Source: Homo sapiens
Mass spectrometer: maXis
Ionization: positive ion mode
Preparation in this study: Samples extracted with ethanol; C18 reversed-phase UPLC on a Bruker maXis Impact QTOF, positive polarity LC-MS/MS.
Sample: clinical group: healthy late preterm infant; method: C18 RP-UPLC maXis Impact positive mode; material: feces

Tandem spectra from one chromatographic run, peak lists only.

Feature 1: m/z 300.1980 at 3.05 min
high (20-100%): 143.094,145.049,159.066,202.106,216.123,238.180,256.191. mid (5-20%): 81.072,84.081,95.086,99.044,107.047,109.100,115.038,123.117,162.077,184.016,187.111,203.109,217.127,220.169,227.057,227.141,239.182,245.149,257.194. low (0-5%): 93.072,146.055,152.107,210.183,215.020,228.129,229.055,231.054,242.138,250.154.

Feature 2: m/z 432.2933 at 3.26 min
high (20-100%): 85.028,123.116,430.275,432.294. mid (5-20%): 81.071,93.070,95.086,103.040,107.085,121.063,121.101,127.037,130.086,135.118,137.059,137.095,144.101,145.050,145.102,147.117,149.058,149.096,151.110,157.102,159.117,163.107,165.126,167.071,171.065,175.148,187.075,191.071,233.079,235.169,412.265,414.279.

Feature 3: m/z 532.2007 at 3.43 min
high (20-100%): 122.027,126.022,145.101,157.101,159.116,211.148,251.179,253.194,277.193,295.204,296.207,327.176,515.174. mid (5-20%): 107.086,131.086,133.100,143.085,147.117,155.085,171.116,173.131,183.116,197.132,209.132,213.162,215.178,221.131,235.148,237.163,249.162,267.160,278.198,279.208,335.235,416.224,478.259.

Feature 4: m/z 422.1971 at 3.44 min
high (20-100%): 107.085,137.059,163.074,187.074,189.090,190.094,283.168,301.179. mid (5-20%): 85.031,110.071,133.102,151.076,156.076,159.117,161.058,164.078,167.069,175.073,180.989,183.113,187.113,188.078,201.127,203.107,211.108,215.106,227.103,228.110,229.114,241.120,251.141,281.155,282.157,284.170,302.181,315.139.

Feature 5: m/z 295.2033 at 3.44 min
high (20-100%): 107.049,133.066,251.107,253.120. mid (5-20%): 81.069,93.069,95.088,102.091,105.069,108.051,126.054,131.050,143.084,145.101,157.101,159.114,185.132,210.099,211.074,215.090,216.094,218.072,219.077,221.091,223.078,224.082,225.091,233.093,235.071,236.081,247.072,252.109,259.110,277.119,278.124,295.201.

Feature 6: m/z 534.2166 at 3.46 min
high (20-100%): 133.101,145.101,147.116,157.101,159.116,186.058,211.147,253.194,279.210,280.213,297.220,351.160,400.229. mid (5-20%): 107.085,121.101,126.022,131.085,140.052,143.086,155.085,171.116,183.116,185.132,197.132,199.148,209.131,213.162,215.178,223.147,237.162,254.197,311.181,329.192,377.176,418.239,478.260.

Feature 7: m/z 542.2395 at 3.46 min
high (20-100%): 158.080,209.131,211.147,227.141,253.157,283.169,317.225,321.218,323.235,333.218,334.224,335.235,351.230,353.245,398.269,410.266,414.263,416.278,426.262,428.279. mid (5-20%): 121.101,126.023,147.118,197.131,199.149,225.163,229.159,235.146,241.157,243.173,249.163,315.206,336.238,339.230,352.233,446.287.

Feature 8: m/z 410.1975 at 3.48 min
high (20-100%): 80.050,133.101,145.102,147.116,157.101,159.116,253.193,312.231,313.234,330.243,410.199. mid (5-20%): 81.034,93.070,94.066,105.072,107.084,109.100,121.101,131.085,135.080,143.085,171.118,173.131,183.116,197.131,199.146,211.148,213.164,251.180,254.197,255.207,271.204,277.193,294.220,295.208,351.163.

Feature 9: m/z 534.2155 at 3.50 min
high (20-100%): 119.085,122.027,126.021,131.087,133.101,138.022,145.101,147.117,155.084,157.100,159.116,171.117,185.131,186.058,199.148,209.133,211.147,213.163,251.180,253.193,254.197,277.192,279.211,280.214,295.203,297.220,478.259. mid (5-20%): 109.065,121.100,135.080,159.080,173.095,173.133,253.159,311.182,335.238.

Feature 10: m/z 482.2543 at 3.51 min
high (20-100%): 107.086,133.101,135.080,135.116,137.023,137.059,145.101,147.118,149.132,173.130,185.079,253.194,283.166,297.109,325.214,343.223,375.197,398.269,438.271,464.244. mid (5-20%): 109.099,122.027,131.085,149.094,157.100,161.094,163.109,187.147,197.131,225.163,231.176,255.171,263.076,293.139,344.233,425.269.

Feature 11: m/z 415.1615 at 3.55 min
high (20-100%): 227.057,245.068,263.079. mid (5-20%): 86.060,133.101,145.100,147.117,157.102,159.116,189.042,209.048,246.073,264.080,279.211,281.090,314.249,415.162. low (0-5%): 95.086,121.102,131.087,161.131,169.099,173.059,183.116,197.132,223.145,247.073,253.196,255.209,267.211,280.214,296.235,297.234,315.248,412.216,413.219.

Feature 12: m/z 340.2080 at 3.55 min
high (20-100%): 105.034,163.075. mid (5-20%): 73.029,80.055,85.027,89.060,95.049,123.080,133.088,135.079,137.054,148.074,162.068,177.107,227.056,235.113,245.069,263.081,296.183,338.104.

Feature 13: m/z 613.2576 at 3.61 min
high (20-100%): 488.246,613.258. mid (5-20%): 222.057,470.234,489.247,595.246. low (0-5%): 109.103,126.021,158.026,167.064,204.088,210.054,211.075,223.059,239.136,267.169,279.136,281.191,297.145,298.156,406.203,424.221,452.220,453.226,471.238,490.248,570.241,577.238,578.240,588.246,595.190,596.252,597.253,610.327,611.220,611.336.

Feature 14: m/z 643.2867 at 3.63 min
high (20-100%): 211.075,253.085,279.136,311.126. mid (5-20%): 212.078,225.090,251.105,254.087,269.116,275.105,293.115,297.148,312.130,329.137. low (0-5%): 199.074,237.089,252.109,261.126,267.100,270.120,280.139,294.119,313.133.

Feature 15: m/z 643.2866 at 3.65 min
high (20-100%): 211.074,253.085,311.126. mid (5-20%): 212.078,225.089,237.090,251.106,254.088,269.115,275.105,279.136,293.115,297.147,312.129,329.136. low (0-5%): 199.075,252.108,261.126,267.100,270.119,280.142,294.121,313.130,334.131.

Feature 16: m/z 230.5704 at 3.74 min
high (20-100%): 105.034,149.059,179.000,197.011,215.022. mid (5-20%): 77.039,95.049,106.037,150.063,160.990,163.026,216.023. low (0-5%): 96.053,119.002,145.016,181.037,198.015.

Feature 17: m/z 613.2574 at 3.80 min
high (20-100%): 488.244,613.257. mid (5-20%): 126.021,138.054,186.076,222.058,335.233,452.220,470.230,478.256,489.247,595.248,611.343. low (0-5%): 126.054,157.103,159.117,164.052,168.063,179.033,204.085,208.065,223.061,281.191,295.200,297.224,336.241,353.249,406.206,430.233,460.249,461.243,462.257,580.288,596.252,597.259,598.306.

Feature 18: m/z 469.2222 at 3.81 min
high (20-100%): 133.099,145.100,159.116,335.235,353.246,354.248,355.262,356.263,371.255. mid (5-20%): 105.071,121.101,131.084,147.116,149.095,157.100,161.133,171.115,173.132,185.131,209.132,211.147,213.163,221.150,225.163,227.178,229.158,243.175,245.154,247.166,253.157,253.192,337.247,341.245,351.228,369.243,373.273.

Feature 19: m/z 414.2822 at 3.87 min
high (20-100%): 153.089,171.101,298.250,316.262,414.283. mid (5-20%): 85.029,86.062,93.071,95.084,97.066,107.084,109.101,119.084,121.101,125.059,125.094,133.101,135.116,143.067,144.100,145.101,147.117,149.130,157.102,159.118,161.132,163.149,173.133,187.144,199.144,235.164,255.212,269.223,273.130,281.223,317.262.

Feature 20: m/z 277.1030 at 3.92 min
high (20-100%): 107.050,120.080,232.167,277.103. mid (5-20%): 93.073,95.085,105.042,105.070,117.069,119.075,121.085,130.065,133.065,143.084,147.080,158.097,160.110,211.074,214.158,233.171. low (0-5%): 103.051.

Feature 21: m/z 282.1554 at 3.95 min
high (20-100%): 107.049,133.064,147.080. mid (5-20%): 105.069,108.053,121.064,134.068,145.064,146.070,148.084,159.080,161.096,187.111. low (0-5%): 91.055,103.053,105.044,119.085,131.048,132.055,162.098,239.175.

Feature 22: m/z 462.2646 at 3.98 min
high (20-100%): 105.070,119.084,121.101,126.022,133.101,135.118,145.100,147.117,157.100,159.116,161.132,173.133,175.110,185.131,199.146,208.062,211.145,213.165,227.142,319.241,337.252,462.261. mid (5-20%): 95.085,131.084,149.096,151.110,171.115,183.117,187.145,197.131,200.152,209.130,225.160,233.075,338.256,445.267.

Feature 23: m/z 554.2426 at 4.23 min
high (20-100%): 554.241. mid (5-20%): 125.095,147.116,157.100,253.192,271.206,502.254,534.343,536.231,537.235,552.349. low (0-5%): 95.086,109.101,119.085,121.101,123.118,131.083,133.098,135.080,135.116,139.111,145.101,149.094,151.112,159.116,161.097,163.109,171.116,293.172,516.331,518.221,520.266,538.236,538.279,551.223,552.282.

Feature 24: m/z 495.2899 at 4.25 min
high (20-100%): 297.220,298.223,315.230,316.233. mid (5-20%): 126.021,133.101,145.099,147.117,159.117,173.132,215.142,239.178,241.157,253.194,255.209,257.190,271.204,273.220,279.208,281.225,299.232,396.322,414.334. low (0-5%): 109.065,119.084,157.101,161.131,171.116,185.132,189.126,197.132,199.146,213.162,223.147,255.172,415.338.

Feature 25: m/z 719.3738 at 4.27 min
high (20-100%): 126.054,204.085. mid (5-20%): 138.054,168.064,186.075,205.089. low (0-5%): 84.045,127.057,144.064,462.264.

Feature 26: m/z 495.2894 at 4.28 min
high (20-100%): 107.085,119.087,121.102,126.021,131.085,133.100,135.116,145.101,147.116,157.100,159.116,161.132,173.132,189.126,199.146,208.062,213.162,227.142,255.206,281.226,297.218,298.221,299.234,315.228,335.236,337.250,460.251,462.263. mid (5-20%): 175.146,177.127,211.145,223.148,227.179,316.232,339.266,355.262.

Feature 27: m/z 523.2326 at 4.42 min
high (20-100%): 425.266,426.270,443.277,523.234. mid (5-20%): 169.049,444.277. low (0-5%): 105.070,107.085,109.102,123.116,127.039,133.098,137.095,147.118,151.076,157.100,159.116,161.132,170.055,313.215,337.249,355.259,427.271.

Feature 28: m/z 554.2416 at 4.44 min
high (20-100%): 554.242. mid (5-20%): 453.299,505.176,536.231. low (0-5%): 107.087,109.103,123.117,131.085,133.100,135.116,145.100,147.118,149.096,157.100,159.115,161.095,161.132,173.130,177.126,185.129,187.146,189.163,190.951,207.138,215.142,233.154,253.193,267.172,389.195,454.296,469.152,487.165,506.175,518.219,537.232,552.300.

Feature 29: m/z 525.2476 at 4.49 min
high (20-100%): 145.102,159.116,255.209,425.267,426.269,443.276,523.234. mid (5-20%): 95.084,107.084,109.100,119.084,121.102,123.118,131.085,133.102,135.116,143.085,147.117,157.099,161.132,169.048,173.132,175.147,185.129,199.149,211.148,213.164,215.178,251.178,253.193,256.214,351.163,409.269,427.277,444.285,525.247.

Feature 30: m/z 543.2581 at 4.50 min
high (20-100%): 145.101,159.116,255.209,256.213. mid (5-20%): 107.086,133.101,135.116,147.116,149.133,157.101,161.133,173.131,199.147,253.194,353.176,391.262,409.270. low (0-5%): 81.070,105.069,109.102,119.085,121.100,123.116,131.085,146.104,160.121,175.148,185.131,209.132,213.163,215.179,251.179,265.193,283.204,337.107,427.276.

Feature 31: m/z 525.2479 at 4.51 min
high (20-100%): 145.100,159.117,255.208,425.265,426.270,443.273,523.231. mid (5-20%): 95.085,107.084,109.064,109.101,119.083,121.100,123.080,131.085,133.102,135.117,147.116,149.129,153.092,157.100,169.048,185.131,187.144,199.144,211.146,213.164,253.193,256.213,297.219,351.161,391.262,427.278,444.279. low (0-5%): 161.130,167.070.

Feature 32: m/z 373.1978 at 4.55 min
high (20-100%): 107.049,133.064,199.074,211.074,213.089,225.089,281.151. mid (5-20%): 105.035,117.069,123.043,131.082,143.085,145.064,147.079,147.117,149.057,159.117,187.110,212.078,239.104,282.154,297.216. low (0-5%): 105.069,131.049,134.069,157.100,159.081,161.096,161.133,163.075,171.114,173.095,214.093,253.194,263.140,355.270.

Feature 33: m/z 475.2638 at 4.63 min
high (20-100%): 163.074,239.125,281.223,299.234. mid (5-20%): 105.033,117.090,164.077,300.236. low (0-5%): 107.084,123.044,145.101,147.115,159.116,161.130,173.131,189.126,199.146,215.177,225.162,240.128,241.194,253.194,255.207,282.226.

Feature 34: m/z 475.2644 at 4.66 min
high (20-100%): 163.074,239.126. mid (5-20%): 105.033,117.090,164.078,281.223,299.233. low (0-5%): 121.101,133.099,145.100,147.114,157.100,159.116,161.131,211.146,240.129,253.193,255.208,282.228,300.236,356.292.

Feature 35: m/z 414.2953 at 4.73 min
high (20-100%): 85.029,93.069,95.085,105.070,107.085,109.101,119.085,121.101,131.086,133.100,135.117,137.096,145.100,147.116,149.131,158.080,159.116,161.132,163.148,173.132,175.147,177.127,187.146,189.162,199.146,201.162,211.147,213.162,215.178,227.178,229.159,235.167,245.187,321.254,339.267,340.264.

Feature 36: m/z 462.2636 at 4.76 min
high (20-100%): 227.141,319.240,337.250,412.282. mid (5-20%): 133.100,145.101,147.116,157.100,158.080,159.116,161.132,185.131,199.147,201.163,209.131,211.146,213.163,225.162,227.178,229.157,241.194,243.172,293.226,295.239,430.293. low (0-5%): 107.085,119.085,135.116,171.115,175.147,183.115,187.146,215.177,237.163,295.204,318.202.

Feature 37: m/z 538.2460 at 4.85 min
high (20-100%): 538.246. mid (5-20%): 401.283,502.226,506.324,520.236,521.241,524.338. low (0-5%): 88.039,95.085,119.084,121.100,133.099,135.117,138.022,145.101,147.115,149.094,149.131,159.115,161.132,175.145,185.131,187.147,189.164,215.177,227.181,229.154,253.188,255.208,283.242,351.302,369.309,488.318,518.332,535.313,536.355.

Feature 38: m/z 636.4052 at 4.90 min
high (20-100%): 126.054,138.054,204.085. mid (5-20%): 144.065,159.116,168.064,186.075,205.087. low (0-5%): 84.046,127.057,133.101,145.102,147.116,149.133,161.131,169.067,177.128,222.094,253.197,395.288,397.301,413.298,415.320,416.321,532.278,571.260,572.264.

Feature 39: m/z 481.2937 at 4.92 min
high (20-100%): 107.085,109.101,119.085,121.100,123.117,126.020,131.084,133.099,135.116,145.100,147.116,149.130,157.100,159.116,161.131,171.116,173.129,175.146,177.125,185.131,187.148,199.145,201.163,213.162,217.158,241.192,253.192,255.208,351.159,353.174,353.244,365.318,383.328,463.285,478.256,479.281.

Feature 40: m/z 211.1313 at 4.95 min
high (20-100%): 105.034,149.059. mid (5-20%): 77.040,91.053,95.049,106.036,150.062,165.069,194.071. low (0-5%): 81.036,81.071,95.084,105.066,147.118,166.075.
